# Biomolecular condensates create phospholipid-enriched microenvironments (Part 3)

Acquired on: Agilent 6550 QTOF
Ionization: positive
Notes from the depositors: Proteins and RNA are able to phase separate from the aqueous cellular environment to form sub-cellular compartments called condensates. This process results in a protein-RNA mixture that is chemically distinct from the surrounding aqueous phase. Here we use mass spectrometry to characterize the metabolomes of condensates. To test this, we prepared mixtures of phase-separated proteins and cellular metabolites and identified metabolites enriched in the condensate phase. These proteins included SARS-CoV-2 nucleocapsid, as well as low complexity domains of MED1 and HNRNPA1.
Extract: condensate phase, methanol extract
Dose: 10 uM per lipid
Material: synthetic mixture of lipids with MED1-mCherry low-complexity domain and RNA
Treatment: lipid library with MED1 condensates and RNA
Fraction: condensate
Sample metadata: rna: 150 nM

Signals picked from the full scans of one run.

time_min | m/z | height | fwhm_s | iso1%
2.17 | 304.171 | 9.0e3 | 7 | -
2.17 | 624.464 | 8.1e3 | 14 | -
2.18 | 516.372 | 5.5e4 | 19 | 27
2.18 | 792.623 | 5.2e4 | 21 | 58
2.18 | 191.090 | 3.2e4 | 17 | -
2.18 | 276.192 | 2.4e4 | 18 | -
2.18 | 219.097 | 2.1e4 | 21 | -
2.18 | 319.224 | 2.0e4 | 28 | -
2.18 | 326.204 | 1.8e4 | 9 | -
2.18 | 400.244 | 1.7e4 | 5 | -
2.18 | 224.162 | 1.3e4 | 20 | -
2.18 | 894.636 | 1.3e4 | 15 | -
2.18 | 952.678 | 1.1e4 | 17 | -
2.18 | 140.010 | 1.1e4 | 7 | -
2.18 | 291.264 | 8.7e3 | 11 | -
2.18 | 343.200 | 8.3e3 | 6 | -
2.18 | 218.103 | 8.1e3 | 12 | -
2.20 | 356.262 | 6.1e4 | 22 | -
2.20 | 333.203 | 3.0e4 | 25 | -
2.20 | 223.152 | 2.6e4 | 11 | -
2.20 | 122.094 | 1.7e4 | 28 | -
2.20 | 416.216 | 1.3e4 | 28 | -
2.20 | 306.170 | 1.2e4 | 11 | -
2.20 | 253.212 | 1.1e4 | 22 | -
2.20 | 594.933 | 1.1e4 | 12 | -
2.20 | 934.641 | 9.3e3 | 19 | -
2.20 | 922.667 | 8.7e3 | 14 | -
2.20 | 735.529 | 8.6e3 | 8 | -
2.20 | 314.269 | 8.3e3 | 16 | -
2.22 | 904.693 | 5.1e4 | 17 | 51
2.22 | 342.213 | 3.5e4 | 17 | -
2.22 | 303.175 | 2.0e4 | 16 | -
2.22 | 89.032 | 1.7e4 | 28 | -
2.22 | 623.452 | 1.3e4 | 18 | 77
2.22 | 249.101 | 1.0e4 | 12 | -
2.22 | 176.090 | 9.7e3 | 13 | -
2.22 | 216.156 | 9.4e3 | 9 | -
2.22 | 426.267 | 9.1e3 | 20 | -
2.22 | 363.222 | 9.0e3 | 10 | -
2.22 | 304.176 | 8.7e3 | 11 | -
2.22 | 133.098 | 8.2e3 | 7 | -
2.22 | 701.558 | 7.7e3 | 6 | -
2.23 | 323.184 | 3.0e4 | 24 | 28
2.23 | 168.099 | 2.6e4 | 20 | -
2.23 | 355.235 | 2.0e4 | 6 | -
2.23 | 488.407 | 1.7e4 | 9 | -
2.23 | 236.123 | 1.6e4 | 15 | -
2.23 | 202.104 | 1.4e4 | 19 | -
2.23 | 206.100 | 1.3e4 | 13 | -
2.23 | 254.169 | 1.2e4 | 4 | -
2.23 | 280.102 | 1.0e4 | 15 | -
2.23 | 334.200 | 1.0e4 | 11 | -
2.23 | 367.990 | 9.9e3 | 23 | -
2.23 | 298.113 | 9.9e3 | 15 | -
2.23 | 101.059 | 7.4e3 | 8 | -
2.25 | 328.196 | 6.3e4 | 20 | -
2.25 | 185.090 | 2.8e4 | 13 | -
2.25 | 220.167 | 2.6e4 | 19 | -
2.25 | 158.079 | 2.1e4 | 7 | -
2.25 | 594.431 | 1.7e4 | 18 | -
2.25 | 461.362 | 1.5e4 | 20 | -
2.25 | 195.130 | 1.2e4 | 7 | -
2.25 | 282.191 | 1.2e4 | 8 | -
2.25 | 337.187 | 9.8e3 | 14 | -
2.27 | 565.411 | 2.2e4 | 15 | 65
2.27 | 676.483 | 2.0e4 | 13 | 37
2.27 | 462.227 | 1.9e4 | 17 | -
2.27 | 298.220 | 1.7e4 | 14 | -
2.27 | 213.147 | 1.2e4 | 9 | -
2.27 | 263.233 | 1.1e4 | 9 | -
2.27 | 265.106 | 1.0e4 | 11 | -
2.27 | 192.173 | 9.9e3 | 11 | -
2.28 | 281.194 | 5.0e4 | 19 | -
2.28 | 420.332 | 2.8e4 | 28 | -
2.28 | 298.185 | 2.7e4 | 28 | -
2.28 | 794.633 | 9.4e3 | 20 | -
2.28 | 434.319 | 8.8e3 | 7 | -
2.28 | 421.340 | 8.3e3 | 5 | -
2.28 | 419.257 | 7.5e3 | 4 | -
2.28 | 413.245 | 7.0e3 | 9 | -
2.30 | 221.116 | 3.2e4 | 8 | -
2.30 | 303.178 | 2.4e4 | 7 | -
2.30 | 251.236 | 2.0e4 | 8 | -
2.30 | 219.137 | 1.7e4 | 7 | -
2.30 | 383.261 | 1.5e4 | 13 | -
2.30 | 275.111 | 1.4e4 | 12 | -
2.30 | 241.179 | 1.4e4 | 6 | -
2.30 | 452.305 | 1.4e4 | 4 | -
2.30 | 207.065 | 1.3e4 | 7 | -
2.30 | 492.367 | 1.2e4 | 16 | -
2.30 | 296.171 | 8.4e3 | 12 | -
2.30 | 484.308 | 7.8e3 | 12 | -
2.30 | 585.428 | 7.7e3 | 16 | -
2.32 | 96.043 | 2.8e4 | 6 | -
2.32 | 536.396 | 1.8e4 | 9 | 56
2.32 | 262.136 | 1.3e4 | 7 | -
2.32 | 189.088 | 1.3e4 | 7 | -
2.32 | 264.195 | 1.2e4 | 7 | -
2.32 | 313.983 | 1.1e4 | 7 | -
2.32 | 341.304 | 1.1e4 | 24 | -
2.32 | 216.158 | 1.1e4 | 7 | -
2.32 | 254.173 | 9.6e3 | 5 | -
2.32 | 807.587 | 7.8e3 | 12 | -
2.32 | 447.348 | 7.3e3 | 7 | -
2.32 | 173.091 | 7.2e3 | 5 | -
2.32 | 263.178 | 6.7e3 | 11 | -
2.33 | 325.220 | 3.7e4 | 8 | -
2.33 | 270.154 | 3.7e4 | 12 | -
2.33 | 253.128 | 2.9e4 | 14 | -
2.33 | 304.298 | 2.7e4 | 13 | -
2.33 | 876.662 | 2.3e4 | 10 | 46
2.33 | 618.443 | 2.1e4 | 10 | 39
2.33 | 203.103 | 2.0e4 | 8 | -
2.33 | 225.148 | 1.9e4 | 8 | -
2.33 | 580.440 | 1.8e4 | 24 | 37
2.33 | 245.137 | 1.7e4 | 16 | -
2.33 | 208.134 | 1.7e4 | 8 | -
2.33 | 514.299 | 1.7e4 | 5 | -
2.33 | 236.164 | 1.4e4 | 7 | -
2.33 | 223.117 | 1.3e4 | 4 | -
2.33 | 188.096 | 1.2e4 | 13 | -
2.33 | 645.475 | 1.2e4 | 10 | -
2.33 | 245.102 | 1.1e4 | 9 | -
2.33 | 215.093 | 1.1e4 | 9 | -
2.33 | 708.489 | 9.6e3 | 13 | -
2.33 | 528.335 | 9.6e3 | 19 | -
2.33 | 767.536 | 9.5e3 | 16 | -
2.33 | 278.209 | 9.4e3 | 18 | -
2.33 | 745.584 | 9.4e3 | 11 | -
2.33 | 194.044 | 9.3e3 | 8 | -
2.33 | 446.234 | 9.1e3 | 7 | -
2.33 | 836.596 | 8.8e3 | 11 | -
2.33 | 196.132 | 8.4e3 | 10 | -
2.33 | 253.214 | 8.3e3 | 7 | -
2.33 | 586.381 | 7.9e3 | 9 | -
2.33 | 321.187 | 7.8e3 | 7 | -
2.33 | 562.286 | 7.8e3 | 12 | -
2.33 | 318.218 | 7.3e3 | 6 | -
2.33 | 542.354 | 7.1e3 | 9 | -
2.35 | 400.289 | 6.7e4 | 11 | 22
2.35 | 276.267 | 4.7e4 | 10 | 22
2.35 | 235.117 | 4.3e4 | 8 | -
2.35 | 372.223 | 3.7e4 | 9 | -
2.35 | 290.283 | 2.8e4 | 9 | 28
2.35 | 288.179 | 2.6e4 | 10 | -
2.35 | 358.330 | 2.4e4 | 7 | -
2.35 | 318.314 | 2.0e4 | 11 | -
2.35 | 165.054 | 1.8e4 | 8 | -
2.35 | 234.184 | 1.6e4 | 7 | -
2.35 | 198.148 | 1.5e4 | 8 | -
2.35 | 147.066 | 1.4e4 | 4 | -
2.35 | 240.144 | 1.4e4 | 8 | -
2.35 | 507.369 | 1.2e4 | 8 | -
2.35 | 543.145 | 1.2e4 | 5 | -
2.35 | 817.644 | 1.2e4 | 19 | -
2.35 | 854.584 | 1.1e4 | 6 | -
2.35 | 346.345 | 1.1e4 | 11 | -
2.35 | 470.294 | 1.1e4 | 21 | -
2.35 | 280.187 | 1.1e4 | 19 | -
2.35 | 412.249 | 1.1e4 | 16 | -
2.35 | 405.241 | 9.8e3 | 6 | -
2.35 | 237.220 | 9.8e3 | 7 | -
2.35 | 224.126 | 8.0e3 | 9 | -
2.35 | 601.438 | 7.7e3 | 9 | -
2.35 | 152.106 | 7.5e3 | 6 | -
2.37 | 344.316 | 4.9e4 | 7 | 22
2.37 | 262.252 | 3.6e4 | 8 | 25
2.37 | 234.220 | 3.3e4 | 6 | -
2.37 | 330.300 | 3.1e4 | 6 | -
2.37 | 170.116 | 2.9e4 | 15 | -
2.37 | 196.168 | 2.6e4 | 8 | -
2.37 | 262.178 | 2.6e4 | 8 | -
2.37 | 317.210 | 2.5e4 | 8 | -
2.37 | 560.399 | 2.0e4 | 7 | -
2.37 | 386.236 | 1.8e4 | 8 | -
2.37 | 347.191 | 1.7e4 | 28 | -
2.37 | 948.719 | 1.7e4 | 6 | -
2.37 | 206.102 | 1.6e4 | 8 | -
2.37 | 206.189 | 1.5e4 | 7 | -
2.37 | 292.224 | 1.1e4 | 7 | -
2.37 | 538.443 | 1.0e4 | 5 | -
2.38 | 540.425 | 6.8e4 | 7 | 37
2.38 | 568.457 | 4.4e4 | 7 | 39
2.38 | 521.163 | 4.2e4 | 12 | -
2.38 | 220.205 | 3.8e4 | 8 | -
2.38 | 145.060 | 3.7e4 | 19 | -
2.38 | 502.192 | 3.0e4 | 7 | -
2.38 | 503.456 | 2.5e4 | 4 | -
2.38 | 267.182 | 2.4e4 | 13 | -
2.38 | 314.180 | 2.0e4 | 5 | -
2.38 | 531.488 | 1.9e4 | 4 | -
2.40 | 360.362 | 4.9e4 | 6 | -
2.40 | 127.038 | 2.4e4 | 5 | -
2.45 | 239.665 | 4.5e4 | 6 | -
2.46 | 456.337 | 4.8e4 | 6 | -
2.46 | 332.331 | 3.4e4 | 8 | -
2.50 | 312.326 | 6.9e4 | 4 | -
2.50 | 466.288 | 5.6e4 | 7 | -
2.50 | 422.258 | 3.9e4 | 4 | -
2.51 | 466.175 | 6.7e4 | 14 | 25
